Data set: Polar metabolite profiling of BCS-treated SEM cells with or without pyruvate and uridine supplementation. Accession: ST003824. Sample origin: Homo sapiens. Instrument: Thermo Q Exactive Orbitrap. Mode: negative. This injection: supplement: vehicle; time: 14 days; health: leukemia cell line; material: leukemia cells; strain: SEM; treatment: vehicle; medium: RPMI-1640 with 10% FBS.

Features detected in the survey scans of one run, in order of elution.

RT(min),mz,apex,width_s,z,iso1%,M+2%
7.19,114.056,6.1e5,4,-,-,-
7.19,318.932,2.3e5,9,-,-,-
7.19,275.979,2.1e5,9,-,-,-
7.19,334.990,1.8e5,10,-,-,-
7.19,579.000,1.8e5,10,-,-,-
7.19,406.992,1.6e5,7,-,-,-
7.19,191.010,1.6e5,6,-,-,-
7.19,274.481,1.2e5,9,2,35,-
7.19,129.014,1.0e5,7,-,-,-
7.19,407.027,9.8e4,10,-,-,-
7.19,595.955,8.6e4,7,-,-,-
7.19,307.969,6.3e4,7,-,-,-
7.19,240.012,5.9e4,6,-,-,-
7.21,502.980,1.3e5,8,-,-,-
7.21,152.996,9.0e5,9,-,-,-
7.21,94.980,8.5e5,4,-,-,-
7.21,115.004,4.5e5,10,-,-,-
7.21,123.015,3.8e5,9,-,-,-
7.21,151.026,2.6e5,7,-,-,-
7.21,296.476,1.4e5,9,-,-,-
7.21,293.997,1.1e5,11,-,-,-
7.21,131.071,8.1e4,62,-,-,-
7.21,507.035,7.3e4,12,-,-,-
7.21,213.002,6.6e4,10,-,-,-
7.21,239.140,5.5e4,12,-,-,-
7.23,422.062,7.9e4,16,-,-,-
7.23,421.002,7.6e4,7,-,-,-
7.23,619.039,7.2e4,6,-,-,-
7.23,319.987,6.9e4,10,-,-,-
7.24,143.108,9.2e5,15,-,-,-
7.24,405.028,4.8e5,7,-,-,-
7.24,245.039,3.9e5,10,1,17,-
7.24,169.016,3.7e5,60,-,-,-
7.24,217.016,1.4e5,13,-,-,-
7.24,389.819,8.7e4,8,-,-,-
7.24,335.038,8.0e4,30,-,-,-
7.24,339.200,7.6e4,46,-,-,-
7.26,343.028,1.2e5,9,-,-,-
7.26,281.028,6.4e4,16,-,-,-
7.26,87.009,6.2e5,6,-,-,-
